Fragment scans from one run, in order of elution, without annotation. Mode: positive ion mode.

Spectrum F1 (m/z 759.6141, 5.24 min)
m/z 184.0731: 26 | m/z 701.5596: 100

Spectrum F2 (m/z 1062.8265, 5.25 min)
m/z 184.0735: 15 | m/z 540.4702: 4 | m/z 642.4163: 2 | m/z 664.4631: 11 | m/z 664.4912: 4 | m/z 700.5082: 3 | m/z 701.5564: 95 | m/z 712.5470: 4 | m/z 723.4787: 2 | m/z 723.5389: 99 | m/z 724.5098: 4 | m/z 724.5460: 9 | m/z 1062.8185: 100

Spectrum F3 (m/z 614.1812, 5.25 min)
m/z 207.0320: 20 | m/z 208.0323: 7 | m/z 209.0292: 9 | m/z 223.0625: 29 | m/z 224.0625: 8 | m/z 225.0612: 20 | m/z 248.9861: 3 | m/z 265.0213: 4 | m/z 267.0006: 10 | m/z 268.9968: 7 | m/z 281.0513: 75 | m/z 282.0539: 29 | m/z 283.0489: 78 | m/z 297.0827: 46 | m/z 298.0842: 20 | m/z 299.0801: 44 | m/z 300.0621: 3 | m/z 301.0635: 7 | m/z 341.0143: 2 | m/z 355.0703: 56 | m/z 356.0727: 33 | m/z 357.0699: 100 | m/z 371.0959: 6 | m/z 372.1073: 2 | m/z 373.0972: 12 | m/z 375.0809: 7 | m/z 507.0978: 3 | m/z 597.1379: 36

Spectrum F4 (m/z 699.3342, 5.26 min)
m/z 100.1103: 78 | m/z 101.1167: 40 | m/z 617.1276: 79 | m/z 639.1325: 100

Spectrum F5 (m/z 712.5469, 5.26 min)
m/z 59.0626: 6 | m/z 184.0730: 32 | m/z 398.2271: 3 | m/z 500.4841: 6 | m/z 518.4818: 3 | m/z 540.4760: 33 | m/z 625.3665: 4 | m/z 653.4434: 6 | m/z 664.4611: 38 | m/z 683.5521: 4 | m/z 701.5621: 100 | m/z 702.5527: 5

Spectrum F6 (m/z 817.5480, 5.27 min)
m/z 163.1143: 2 | m/z 179.1049: 4 | m/z 203.1403: 2 | m/z 217.1586: 9 | m/z 219.1741: 58 | m/z 260.1646: 4 | m/z 336.1880: 3 | m/z 346.1761: 9 | m/z 470.2264: 1 | m/z 508.3006: 1 | m/z 518.2676: 1 | m/z 526.3002: 3 | m/z 554.3652: 2 | m/z 564.3435: 31 | m/z 576.2455: 2 | m/z 576.2722: 4 | m/z 632.3324: 12 | m/z 688.3960: 22 | m/z 744.4600: 11 | m/z 757.4970: 2 | m/z 759.5798: 4 | m/z 761.4800: 3 | m/z 772.5129: 2 | m/z 772.5446: 2 | m/z 782.5104: 14 | m/z 817.5430: 100

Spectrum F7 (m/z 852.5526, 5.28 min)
m/z 184.0732: 14 | m/z 575.5043: 100 | m/z 723.5505: 2 | m/z 792.5048: 3 | m/z 834.6017: 45 | m/z 835.5322: 13

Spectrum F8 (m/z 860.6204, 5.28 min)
m/z 184.0755: 2 | m/z 262.2544: 28 | m/z 264.2691: 2 | m/z 280.2634: 4 | m/z 500.4857: 11 | m/z 502.5013: 4 | m/z 518.4958: 100 | m/z 536.5029: 13 | m/z 680.5361: 2 | m/z 680.5580: 3 | m/z 698.5667: 3 | m/z 802.5802: 5 | m/z 842.6021: 92

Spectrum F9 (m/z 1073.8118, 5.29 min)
m/z 540.4668: 8 | m/z 584.2567: 3 | m/z 643.3248: 7 | m/z 664.4495: 11 | m/z 664.4742: 8 | m/z 721.4032: 3 | m/z 723.5392: 100 | m/z 724.5455: 7 | m/z 725.5298: 3 | m/z 800.5143: 3 | m/z 1073.8099: 66

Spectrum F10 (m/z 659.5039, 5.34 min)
m/z 256.2637: 4 | m/z 262.2520: 7 | m/z 280.2684: 6 | m/z 500.4859: 39 | m/z 518.4936: 100 | m/z 598.4482: 6 | m/z 641.5222: 4 | m/z 659.5068: 75

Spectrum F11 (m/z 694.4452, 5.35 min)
m/z 74.1005: 2 | m/z 100.1127: 28 | m/z 343.9548: 2 | m/z 363.1700: 3 | m/z 539.2985: 4 | m/z 579.5336: 100 | m/z 595.3489: 3 | m/z 595.3591: 6

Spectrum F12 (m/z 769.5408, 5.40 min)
m/z 184.0704: 25 | m/z 186.0787: 6 | m/z 528.4722: 16 | m/z 652.4719: 42 | m/z 711.5415: 100 | m/z 712.5546: 7 | m/z 712.5768: 3 | m/z 751.5460: 13

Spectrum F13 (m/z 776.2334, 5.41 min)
m/z 147.0661: 2 | m/z 207.0327: 4 | m/z 221.0853: 2 | m/z 223.0637: 11 | m/z 267.0000: 11 | m/z 281.0518: 30 | m/z 297.0833: 11 | m/z 341.0193: 27 | m/z 355.0706: 64 | m/z 371.1020: 65 | m/z 389.1119: 4 | m/z 415.0382: 5 | m/z 429.0901: 36 | m/z 445.1208: 36 | m/z 503.1078: 25 | m/z 519.1395: 9 | m/z 725.1653: 2 | m/z 741.1958: 25 | m/z 776.2330: 100

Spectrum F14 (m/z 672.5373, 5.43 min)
m/z 236.2351: 26 | m/z 256.2560: 13 | m/z 264.2648: 20 | m/z 492.4636: 18 | m/z 492.4896: 50 | m/z 565.0723: 5 | m/z 654.5028: 30 | m/z 654.5379: 100 | m/z 655.4380: 10 | m/z 655.4689: 15 | m/z 672.5272: 47

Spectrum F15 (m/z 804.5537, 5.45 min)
m/z 184.0736: 19 | m/z 804.5542: 100

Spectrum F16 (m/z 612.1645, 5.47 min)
m/z 73.0463: 2 | m/z 147.0672: 2 | m/z 191.0026: 4 | m/z 207.0297: 22 | m/z 223.0640: 26 | m/z 265.0293: 5 | m/z 267.0067: 13 | m/z 281.0526: 74 | m/z 297.0805: 31 | m/z 299.0677: 7 | m/z 355.0733: 89 | m/z 371.0829: 2 | m/z 371.1021: 12 | m/z 371.1205: 2 | m/z 373.0833: 8 | m/z 415.0321: 5 | m/z 505.1051: 4 | m/z 595.1382: 29 | m/z 612.1653: 100

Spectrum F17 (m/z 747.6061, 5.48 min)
m/z 184.0724: 40 | m/z 688.4722: 1 | m/z 689.5631: 51 | m/z 729.5756: 3 | m/z 730.5439: 1 | m/z 742.5638: 1 | m/z 747.6006: 100

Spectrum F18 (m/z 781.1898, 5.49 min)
m/z 86.0961: 1 | m/z 184.0731: 27 | m/z 185.0803: 3 | m/z 224.0654: 2 | m/z 226.0662: 1 | m/z 281.0620: 1 | m/z 282.0515: 1 | m/z 283.0591: 4 | m/z 342.0155: 1 | m/z 343.0245: 1 | m/z 355.0692: 2 | m/z 357.0686: 3 | m/z 358.0654: 4 | m/z 359.0800: 2 | m/z 373.1065: 1 | m/z 374.0976: 4 | m/z 376.0977: 1 | m/z 392.1017: 1 | m/z 419.0324: 2 | m/z 431.0877: 2 | m/z 432.0670: 2 | m/z 432.0892: 4 | m/z 448.1093: 2 | m/z 449.1219: 1 | m/z 450.1334: 1 | m/z 450.2996: 2 | m/z 507.0991: 1 | m/z 526.3192: 1 | m/z 746.1854: 7 | m/z 749.5068: 2 | m/z 781.1873: 100

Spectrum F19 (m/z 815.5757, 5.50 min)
m/z 86.0917: 2 | m/z 184.0738: 13 | m/z 185.0781: 2 | m/z 186.0791: 2 | m/z 203.1454: 3 | m/z 219.1759: 39 | m/z 233.1886: 20 | m/z 503.3325: 1 | m/z 532.3623: 4 | m/z 609.2801: 2 | m/z 625.5189: 3 | m/z 626.5193: 21 | m/z 717.4401: 9 | m/z 752.5140: 10 | m/z 755.5305: 5 | m/z 756.4451: 4 | m/z 756.5367: 17 | m/z 757.5475: 63 | m/z 776.5157: 6 | m/z 798.5223: 16 | m/z 798.5469: 5 | m/z 802.5186: 3 | m/z 815.5657: 100

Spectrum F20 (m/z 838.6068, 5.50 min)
m/z 184.0739: 14 | m/z 694.4433: 3 | m/z 753.5232: 6 | m/z 780.5519: 100 | m/z 820.6205: 3 | m/z 838.6013: 26

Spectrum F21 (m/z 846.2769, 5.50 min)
m/z 88.0780: 8 | m/z 88.1134: 5 | m/z 88.1203: 3 | m/z 355.0707: 10 | m/z 367.1139: 13 | m/z 371.1054: 20 | m/z 429.0886: 29 | m/z 752.5140: 5 | m/z 811.2353: 57 | m/z 846.2787: 100

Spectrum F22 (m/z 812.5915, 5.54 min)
m/z 184.0734: 19 | m/z 627.5214: 4 | m/z 752.5141: 7 | m/z 754.5394: 100 | m/z 794.6039: 9 | m/z 812.5969: 48

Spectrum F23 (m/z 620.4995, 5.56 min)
m/z 86.1043: 1 | m/z 104.1062: 5 | m/z 272.9358: 2 | m/z 285.2491: 2 | m/z 312.9627: 3 | m/z 445.3707: 2 | m/z 525.2300: 17 | m/z 537.2332: 2 | m/z 537.2673: 3 | m/z 555.2645: 12 | m/z 585.3124: 2 | m/z 620.4988: 100

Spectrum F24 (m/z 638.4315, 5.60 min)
m/z 88.1134: 7 | m/z 223.0467: 3 | m/z 271.2030: 3 | m/z 279.1117: 5 | m/z 297.1279: 3 | m/z 335.1798: 2 | m/z 453.1259: 8 | m/z 509.1891: 16 | m/z 551.3332: 2 | m/z 565.2505: 14 | m/z 621.3115: 100 | m/z 638.4291: 28

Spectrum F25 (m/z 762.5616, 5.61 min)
m/z 184.0732: 15 | m/z 237.2174: 1 | m/z 310.3123: 1 | m/z 311.3151: 1 | m/z 621.4809: 21 | m/z 704.5561: 1 | m/z 704.6161: 1 | m/z 762.5513: 100

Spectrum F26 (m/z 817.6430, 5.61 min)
m/z 184.0718: 19 | m/z 217.1606: 3 | m/z 219.1759: 6 | m/z 576.2726: 7 | m/z 632.3218: 3 | m/z 688.3934: 6 | m/z 730.5357: 100 | m/z 759.5706: 12 | m/z 779.5293: 3 | m/z 800.5040: 2 | m/z 817.6335: 3

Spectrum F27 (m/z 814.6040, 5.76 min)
m/z 184.0727: 14 | m/z 756.5526: 100 | m/z 814.6012: 19

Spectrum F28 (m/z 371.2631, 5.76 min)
m/z 118.9156: 6 | m/z 118.9233: 12 | m/z 136.9286: 13 | m/z 162.9453: 88 | m/z 166.0571: 14 | m/z 264.2577: 27 | m/z 264.2737: 27 | m/z 362.2670: 100

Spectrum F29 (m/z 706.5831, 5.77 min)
m/z 124.9999: 1 | m/z 184.0729: 30 | m/z 185.0757: 14 | m/z 186.0778: 11 | m/z 187.0804: 2 | m/z 688.5704: 2 | m/z 706.5824: 100

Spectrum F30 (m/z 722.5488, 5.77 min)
m/z 184.0737: 2 | m/z 185.0807: 1 | m/z 264.2640: 1 | m/z 280.2611: 2 | m/z 280.2722: 1 | m/z 462.7841: 1 | m/z 462.8024: 3 | m/z 502.4992: 8 | m/z 520.5101: 12 | m/z 520.5573: 1 | m/z 638.4035: 1 | m/z 652.4764: 1 | m/z 663.4714: 2 | m/z 682.4503: 6 | m/z 693.0029: 8 | m/z 693.5142: 1 | m/z 703.5607: 1 | m/z 722.5468: 100

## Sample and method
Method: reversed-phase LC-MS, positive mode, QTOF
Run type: pooled QC
Study: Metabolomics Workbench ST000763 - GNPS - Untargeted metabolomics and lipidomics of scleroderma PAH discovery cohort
